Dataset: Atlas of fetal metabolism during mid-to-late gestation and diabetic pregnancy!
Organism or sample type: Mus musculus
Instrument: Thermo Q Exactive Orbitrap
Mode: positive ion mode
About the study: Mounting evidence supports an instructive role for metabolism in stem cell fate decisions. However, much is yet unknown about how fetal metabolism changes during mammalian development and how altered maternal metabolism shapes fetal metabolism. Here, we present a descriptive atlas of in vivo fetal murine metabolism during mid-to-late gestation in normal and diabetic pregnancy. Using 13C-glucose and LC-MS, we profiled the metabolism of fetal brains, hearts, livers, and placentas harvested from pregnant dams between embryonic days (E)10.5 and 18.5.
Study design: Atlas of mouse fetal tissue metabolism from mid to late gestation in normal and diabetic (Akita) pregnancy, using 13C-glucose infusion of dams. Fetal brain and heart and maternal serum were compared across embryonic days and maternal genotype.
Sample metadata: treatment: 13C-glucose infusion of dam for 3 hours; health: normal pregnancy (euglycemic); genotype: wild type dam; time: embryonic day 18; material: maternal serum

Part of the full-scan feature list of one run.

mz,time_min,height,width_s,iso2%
970.810,6.18,2.1e5,48,-
250.050,6.18,1.9e5,48,-
968.804,6.18,1.4e5,22,-
254.123,6.18,1.4e5,22,-
180.068,6.18,7.1e4,22,-
134.057,6.18,6.2e4,25,-
874.827,6.18,4.8e4,19,-
171.016,6.18,4.6e4,26,-
315.016,6.18,4.3e4,48,-
364.090,6.18,3.9e4,16,-
873.628,6.18,3.8e4,51,-
968.136,6.18,3.4e4,26,-
288.143,6.18,2.4e4,22,-
192.167,6.18,1.8e4,39,-
333.168,6.23,3.1e5,23,-
970.365,6.23,2.9e5,41,-
393.167,6.23,2.2e5,26,-
160.154,6.23,1.6e5,13,-
160.110,6.23,1.3e5,26,-
160.127,6.23,1.1e5,22,-
162.095,6.23,1.1e5,19,-
279.100,6.23,1.0e5,29,-
363.154,6.23,1.0e5,19,-
236.123,6.23,9.7e4,22,-
313.017,6.23,8.3e4,48,-
971.700,6.23,8.1e4,35,-
175.057,6.23,7.5e4,29,-
972.146,6.23,6.8e4,42,-
969.029,6.23,6.6e4,57,-
876.635,6.23,6.0e4,39,-
875.631,6.23,5.8e4,19,-
797.247,6.23,5.5e4,29,-
365.172,6.23,5.4e4,19,-
338.164,6.23,4.4e4,29,-
231.062,6.23,4.4e4,13,-
209.068,6.23,3.4e4,38,-
97.992,6.23,2.8e4,48,-
182.097,6.23,2.7e4,13,-
420.211,6.23,2.6e4,13,-
151.096,6.23,2.4e4,39,-
169.122,6.23,2.4e4,112,-
151.111,6.23,2.3e4,42,-
148.047,6.23,2.2e4,16,-
166.097,6.23,2.2e4,26,-
297.289,6.23,1.6e4,29,-
163.109,6.28,2.2e5,23,-
161.130,6.28,7.1e4,19,-
332.144,6.28,6.9e4,19,-
874.731,6.28,5.8e4,19,-
871.626,6.28,5.2e4,26,-
102.092,6.28,3.6e4,66,-
182.064,6.28,3.4e4,16,-
122.096,6.28,2.6e4,23,-
618.180,6.28,1.7e4,22,-
168.123,6.28,1.6e4,29,-
162.105,6.34,3.7e5,26,-
162.106,6.34,3.1e5,23,-
970.921,6.34,2.1e5,29,-
162.098,6.34,2.0e5,16,-
188.035,6.34,1.6e5,23,-
160.156,6.34,1.5e5,19,-
968.695,6.34,1.4e5,45,-
144.982,6.34,1.4e5,106,-
160.112,6.34,1.4e5,29,-
160.126,6.34,1.3e5,23,-
968.474,6.34,1.3e5,41,-
971.479,6.34,1.1e5,26,-
344.133,6.34,1.0e5,22,-
162.123,6.34,9.7e4,19,-
162.101,6.34,9.0e4,19,-
206.044,6.34,6.8e4,32,-
873.429,6.34,6.3e4,48,-
350.153,6.34,6.2e4,22,-
160.118,6.34,6.2e4,16,-
160.124,6.34,6.0e4,29,-
969.252,6.34,5.9e4,35,-
366.114,6.34,5.6e4,16,-
968.252,6.34,5.6e4,44,-
139.017,6.34,5.6e4,100,-
876.233,6.34,5.4e4,42,-
414.225,6.34,5.3e4,16,-
175.168,6.34,4.9e4,22,-
874.027,6.34,4.6e4,16,-
875.831,6.34,4.6e4,23,-
969.582,6.34,4.4e4,29,-
876.433,6.34,4.3e4,42,-
445.163,6.34,4.2e4,39,-
202.082,6.34,3.8e4,16,-
212.114,6.34,3.6e4,16,-
423.181,6.34,3.2e4,26,-
377.139,6.34,3.2e4,13,-
149.026,6.34,2.7e4,23,-
455.067,6.34,2.5e4,19,-
171.137,6.34,2.3e4,48,-
104.073,6.34,2.3e4,32,-
162.056,6.39,3.3e5,23,-
144.102,6.39,3.3e5,22,-
247.128,6.39,1.4e5,22,-
160.080,6.39,1.0e5,22,-
213.063,6.39,7.3e4,22,-
